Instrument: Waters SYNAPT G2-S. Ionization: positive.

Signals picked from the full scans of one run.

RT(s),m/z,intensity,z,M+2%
109,766.091,1.4e2,-,-
109,195.120,7.9e1,-,-
110,159.113,9.6e1,-,-
110,219.054,1.4e2,-,-
110,84.994,1.2e2,-,-
111,83.998,1.8e2,-,-
111,210.107,1.2e2,-,-
111,161.092,9.8e1,-,-
111,170.126,1.7e2,-,-
111,769.106,5.6e1,-,-
112,171.146,3.1e2,-,-
112,507.992,1.8e2,-,-
112,183.108,3.1e2,-,-
112,149.023,2.3e2,-,-
112,177.125,1.4e2,-,-
112,139.048,1.4e2,-,-
112,142.033,8.3e1,-,-
112,170.094,1.7e2,-,-
112,99.977,1.5e2,-,-
112,195.115,7.6e1,-,-
113,129.099,1.3e2,-,-
113,135.043,1.0e2,-,-
113,172.940,1.6e2,-,-
113,197.124,1.8e2,-,-
113,157.038,2.2e2,-,-
113,126.020,2.0e2,-,-
113,143.016,1.8e2,-,-
113,187.121,1.6e2,-,-
113,199.178,1.4e2,-,-
113,161.095,1.2e2,-,-
113,214.951,2.0e2,-,-
116,194.108,1.3e2,-,-
116,592.048,8.3e1,-,-
116,183.111,2.6e2,-,-
116,775.591,2.6e2,-,-
116,140.001,1.6e2,-,-
116,429.029,8.4e1,-,-
117,507.991,1.4e2,-,-
117,159.056,1.1e2,-,-
117,180.974,1.1e2,-,-
117,134.940,7.6e1,-,-
117,240.984,2.7e2,-,-
117,142.034,1.6e2,-,-
117,219.055,1.3e2,-,-
118,132.100,1.8e2,-,-
118,450.009,9.3e1,-,-
118,195.119,9.6e1,-,-
118,136.929,2.9e2,-,-
118,111.090,2.3e2,-,-
118,170.129,8.6e1,-,-
118,88.074,7.3e1,-,-
119,768.105,3.3e2,-,-
119,83.997,1.6e2,-,-
119,102.966,1.5e2,-,-
120,177.124,1.8e2,-,-
120,338.961,1.3e2,-,-
120,222.108,1.1e2,-,-
120,101.007,1.8e2,-,-
120,187.123,9.4e1,-,-
120,104.991,7.1e1,-,-
120,129.100,9.7e1,-,-
121,157.043,1.4e2,-,-
121,592.048,2.2e2,-,-
121,172.940,1.2e2,-,-
121,517.067,1.0e2,-,-
121,262.979,1.0e2,-,-
121,187.143,9.6e1,-,-
122,157.041,2.6e2,-,-
122,197.125,1.3e2,-,-
122,170.127,2.2e2,-,-
122,507.991,1.8e2,-,-
122,99.977,2.1e2,-,-
122,125.024,2.0e2,-,-
122,177.126,1.3e2,-,-
122,159.056,1.2e2,-,-
122,126.076,6.9e1,-,-
123,219.053,1.5e2,-,-
123,210.109,1.3e2,-,-
123,180.977,1.0e2,-,-
123,301.070,9.9e1,-,-
123,175.049,7.8e1,-,-
123,342.852,5.9e1,-,-
124,101.007,2.7e2,-,-
124,170.124,1.6e2,-,-
124,776.597,1.1e2,-,-
124,410.017,1.0e2,-,-
124,404.031,7.2e1,-,-
124,150.111,3.3e2,-,-
124,128.952,3.1e2,-,-
124,177.124,3.0e2,-,-
124,429.027,8.8e1,-,-
125,262.975,1.5e2,-,-
125,111.092,1.9e2,-,-
125,122.059,2.0e2,-,-
125,126.020,1.8e2,-,-
125,150.108,3.0e2,-,-
125,187.122,1.9e2,-,-
125,197.124,1.8e2,-,-
128,776.090,1.4e2,-,-
128,172.941,9.2e1,-,-
